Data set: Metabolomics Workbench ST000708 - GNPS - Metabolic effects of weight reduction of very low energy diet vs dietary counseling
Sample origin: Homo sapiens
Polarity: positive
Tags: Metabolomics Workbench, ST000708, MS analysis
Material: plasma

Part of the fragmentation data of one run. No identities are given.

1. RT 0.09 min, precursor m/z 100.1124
{"peak_mz": [53.0390, 55.0546, 58.0646, 83.0832, 100.1085], "int": [0.039, 1.000, 0.047, 0.838, 0.994]}

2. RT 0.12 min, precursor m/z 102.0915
{"peak_mz": [58.0645, 60.0443, 60.0805, 102.0877], "int": [0.016, 1.000, 0.091, 0.727]}

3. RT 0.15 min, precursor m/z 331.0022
{"peak_mz": [80.9734, 91.0547, 92.0588, 98.9844, 149.0201, 149.0511, 150.0203, 174.9943, 176.9838, 176.9939, 206.0952, 229.9260, 252.9932, 262.9878, 314.1530, 330.9985], "int": [0.033, 0.103, 0.085, 0.547, 0.044, 0.044, 0.064, 0.048, 0.144, 0.112, 0.086, 0.018, 0.204, 0.039, 0.107, 1.000]}

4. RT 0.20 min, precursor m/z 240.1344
{"peak_mz": [84.0782, 85.0373, 115.0099, 127.0811, 138.9585, 149.0180, 156.0778, 157.0559, 157.9637, 164.0682, 177.0474, 180.9702, 180.9979, 198.0805, 198.1123, 223.0826, 223.1046], "int": [0.040, 0.551, 0.024, 1.000, 0.033, 0.069, 0.017, 0.011, 0.014, 0.029, 0.027, 0.101, 0.015, 0.151, 0.057, 0.015, 0.027]}

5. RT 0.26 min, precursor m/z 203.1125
{"peak_mz": [55.9556, 60.0446, 71.9471, 82.9949, 101.0052, 101.9454, 102.0903, 102.9449, 128.0599, 142.9678, 143.0138, 143.0505, 151.0684, 155.0802, 161.0564, 161.0895, 161.9551, 162.0004, 185.0813, 185.1044, 186.0600, 186.1139], "int": [0.020, 0.082, 0.045, 0.979, 0.780, 0.462, 0.221, 0.094, 0.060, 0.087, 0.349, 1.000, 0.033, 0.017, 0.017, 0.135, 0.101, 0.051, 0.144, 0.054, 0.054, 0.018]}

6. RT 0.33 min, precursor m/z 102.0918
{"peak_mz": [58.0658, 60.0447, 60.0815, 74.0944, 102.0887], "int": [0.018, 1.000, 0.039, 0.018, 0.657]}

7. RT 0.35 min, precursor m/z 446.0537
{"peak_mz": [89.0593, 112.8967, 114.8971, 116.8959, 149.9960, 166.9438, 166.9539, 167.9520, 192.0104, 192.0219, 200.0660, 207.9874, 221.1321, 260.7670, 296.0605, 318.7257, 326.9933, 347.9372, 392.6757, 428.7566, 428.7741, 437.2790], "int": [0.391, 1.000, 0.351, 0.047, 0.214, 0.113, 0.282, 0.113, 0.212, 0.091, 0.401, 0.755, 0.195, 0.106, 0.225, 0.311, 0.355, 0.244, 0.259, 0.090, 0.090, 0.274]}

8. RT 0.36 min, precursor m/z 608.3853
{"peak_mz": [89.0629, 112.8959, 133.0839, 136.9402, 177.1106, 221.1366, 262.7542, 265.1665, 286.8071, 292.8761, 294.8660, 296.8717, 308.8612, 312.8401, 338.6849, 360.7282, 412.8032, 510.5946, 510.7600, 590.2505, 591.3549, 608.3797], "int": [0.029, 0.035, 0.059, 0.023, 0.036, 0.021, 0.024, 0.021, 0.023, 0.023, 0.032, 0.019, 0.020, 0.024, 0.030, 0.035, 0.035, 0.053, 0.043, 0.020, 0.288, 1.000]}

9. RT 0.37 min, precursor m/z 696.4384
{"peak_mz": [112.8947, 136.9387, 138.9369, 234.9164, 262.7644, 268.8293, 270.8283, 292.8783, 294.8654, 310.8560, 318.9227, 418.9035, 442.7340, 442.7568, 516.6560, 516.8577, 596.8721, 598.6743, 598.8850, 664.2396, 679.4286, 696.4340], "int": [0.082, 0.088, 0.073, 0.106, 0.079, 0.117, 0.121, 0.114, 0.092, 0.090, 0.096, 0.076, 0.088, 0.073, 0.109, 0.084, 0.096, 0.235, 0.119, 0.108, 0.115, 1.000]}

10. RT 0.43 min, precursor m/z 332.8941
{"peak_mz": [136.9397, 176.8712, 234.9167, 332.8931], "int": [1.000, 0.012, 0.791, 0.315]}

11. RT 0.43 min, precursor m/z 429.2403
{"peak_mz": [136.9364, 160.9047, 166.9437, 166.9547, 166.9684, 218.9402, 248.9969, 249.0337, 330.9564, 331.0193, 331.0745, 331.1066, 331.2088, 346.9229, 368.8531, 385.0814], "int": [0.689, 0.155, 0.434, 0.316, 0.237, 0.543, 0.386, 0.289, 1.000, 0.222, 0.556, 0.889, 0.334, 0.341, 0.469, 0.480]}

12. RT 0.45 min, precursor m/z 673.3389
{"peak_mz": [176.8728, 309.1261, 425.1212, 425.1489, 581.2613, 641.2728, 671.1934, 673.3367], "int": [0.009, 0.006, 0.039, 0.064, 0.008, 0.127, 0.042, 1.000]}

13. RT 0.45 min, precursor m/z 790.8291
{"peak_mz": [105.0695, 176.8813, 387.1841, 404.2015, 405.2103, 728.6197], "int": [0.137, 0.036, 1.000, 0.654, 0.108, 0.217]}

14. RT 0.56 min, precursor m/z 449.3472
{"peak_mz": [74.0992, 337.0299, 376.2582, 432.1742, 432.2226, 449.3477], "int": [0.156, 0.034, 0.214, 0.077, 0.048, 1.000]}

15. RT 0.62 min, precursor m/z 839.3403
{"peak_mz": [425.1351, 451.7317, 453.1655, 463.3652, 464.3662, 839.3448], "int": [0.216, 0.016, 1.000, 0.129, 0.120, 0.114]}

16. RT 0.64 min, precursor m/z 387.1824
{"peak_mz": [71.0504, 77.0379, 83.0486, 93.0697, 105.0701, 119.0482, 121.0644, 129.0523, 147.0683, 175.0142, 181.0261, 227.0446, 231.0789, 267.1207, 275.0677, 281.1028, 331.1317, 369.1809], "int": [0.011, 0.012, 0.019, 0.011, 0.340, 0.014, 0.059, 0.018, 0.019, 0.453, 0.012, 0.033, 0.062, 0.017, 0.105, 0.014, 1.000, 0.011]}

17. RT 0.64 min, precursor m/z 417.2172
{"peak_mz": [118.0718, 119.0865, 120.0895, 120.1068, 121.0936, 133.0649, 135.0785, 136.0843, 148.9006, 190.9447, 195.0791, 296.9562, 312.9375, 356.9182, 356.9348, 399.3211, 417.2151], "int": [0.009, 0.382, 0.237, 0.046, 0.069, 0.009, 0.074, 0.032, 0.019, 0.027, 0.006, 0.014, 0.042, 0.022, 0.015, 0.024, 1.000]}

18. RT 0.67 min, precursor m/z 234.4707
{"peak_mz": [84.1066, 86.0967, 86.1053, 155.0733, 173.0753, 199.1363, 217.1096], "int": [0.049, 0.396, 0.313, 0.215, 0.209, 0.075, 1.000]}

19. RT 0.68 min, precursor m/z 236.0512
{"peak_mz": [58.0671, 59.0699, 86.0978, 87.1007], "int": [0.073, 0.022, 1.000, 0.604]}

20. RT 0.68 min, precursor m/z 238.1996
{"peak_mz": [58.0697, 59.0702, 84.0825, 86.0972, 87.1001, 88.1033, 89.1080, 98.9776, 119.0507, 127.0812, 133.0958, 137.0283, 154.0934, 155.0739, 159.0680, 160.0602, 175.1542, 196.1034, 196.1430, 196.1624, 221.1576], "int": [0.130, 0.158, 0.094, 0.682, 1.000, 0.320, 0.043, 0.045, 0.025, 0.039, 0.053, 0.040, 0.078, 0.028, 0.029, 0.043, 0.060, 0.144, 0.072, 0.112, 0.051]}

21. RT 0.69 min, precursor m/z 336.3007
{"peak_mz": [86.0975, 102.1284, 235.1803, 336.3003], "int": [0.115, 0.171, 1.000, 0.038]}

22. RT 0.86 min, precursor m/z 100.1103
{"peak_mz": [53.0433, 53.0525, 54.8924, 55.0578, 58.0686, 83.0872, 100.1134], "int": [0.032, 0.016, 0.012, 1.000, 0.063, 0.821, 0.892]}

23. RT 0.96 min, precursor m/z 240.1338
{"peak_mz": [84.0847, 85.0407, 98.9666, 106.0375, 115.0140, 127.0860, 138.9673, 139.0064, 139.0471, 139.0846, 149.0257, 156.0702, 157.0601, 164.0822, 177.0562, 180.9749, 198.0877, 198.0969, 198.1270, 223.1077, 223.1830, 240.1355], "int": [0.023, 0.252, 0.028, 0.010, 0.010, 0.622, 0.016, 0.011, 0.015, 0.011, 0.088, 0.034, 0.012, 0.028, 0.023, 0.044, 0.051, 0.020, 0.085, 0.037, 0.022, 1.000]}

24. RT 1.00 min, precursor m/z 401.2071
{"peak_mz": [59.0629, 88.1151, 89.1157, 132.9239, 214.9529, 218.9425, 256.9632, 278.9596, 280.9234, 296.9370, 296.9537, 296.9650, 296.9844, 340.9645, 340.9789, 341.0838, 341.0973, 341.1952, 356.9290, 357.0557, 383.2616], "int": [0.696, 1.000, 0.283, 0.060, 0.258, 0.046, 0.050, 0.259, 0.520, 0.107, 0.695, 0.285, 0.053, 0.287, 0.382, 0.096, 0.573, 0.057, 0.059, 0.117, 0.122]}

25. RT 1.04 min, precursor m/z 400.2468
{"peak_mz": [60.0833, 85.0310, 86.0349, 87.0345, 88.1127, 133.0665, 187.1180, 257.9754, 326.1637, 339.9740, 340.0138, 340.2213, 340.2585, 341.2603, 400.2477], "int": [0.017, 0.091, 0.026, 0.011, 1.000, 0.016, 0.047, 0.017, 0.012, 0.072, 0.025, 0.057, 0.013, 0.032, 0.335]}

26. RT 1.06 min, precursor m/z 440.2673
{"peak_mz": [57.0715, 71.0859, 89.0607, 99.0051, 113.1336, 133.0855, 134.9774, 180.9786, 181.0040, 198.9905, 229.2209, 259.9389, 311.1133, 319.0101, 319.8829, 339.2114, 339.2439, 378.9988, 380.0587, 423.2434, 423.3329, 440.2629], "int": [0.044, 0.092, 0.109, 0.091, 0.093, 0.056, 0.045, 0.753, 0.077, 0.502, 0.089, 0.055, 0.281, 0.058, 0.047, 0.096, 0.120, 0.051, 0.155, 0.830, 0.833, 1.000]}

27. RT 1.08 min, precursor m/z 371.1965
{"peak_mz": [59.0631, 95.0890, 101.0550, 111.0409, 111.0457, 129.0529, 259.1900, 267.8799, 268.2632, 271.9285, 275.2787, 292.9492, 315.1294, 315.1476, 354.1821, 355.0898, 371.1913], "int": [0.684, 0.036, 0.025, 0.013, 0.078, 0.070, 0.080, 0.061, 0.347, 0.020, 0.062, 0.042, 0.044, 0.146, 0.023, 0.047, 1.000]}

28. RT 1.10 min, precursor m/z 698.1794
{"peak_mz": [498.1526, 521.1413, 550.1900, 579.1429, 594.1687, 638.1573, 656.1653, 656.1926, 698.1763], "int": [0.015, 0.130, 0.014, 0.016, 0.212, 1.000, 0.057, 0.012, 0.469]}

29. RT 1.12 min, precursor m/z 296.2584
{"peak_mz": [57.0712, 121.0280, 127.1042, 149.0231, 166.0073, 184.0216, 205.0858, 223.0972, 240.0872, 254.1445, 261.2153, 279.1579, 279.2328, 296.2563], "int": [0.016, 0.030, 0.012, 1.000, 0.024, 0.026, 0.136, 0.023, 0.012, 0.018, 0.012, 0.203, 0.029, 0.113]}

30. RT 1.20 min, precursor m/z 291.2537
{"peak_mz": [93.0645, 151.0877, 165.0783, 215.0880, 274.1167, 274.1821, 274.2148, 291.2558], "int": [0.069, 0.029, 0.123, 0.140, 0.079, 0.752, 0.158, 1.000]}
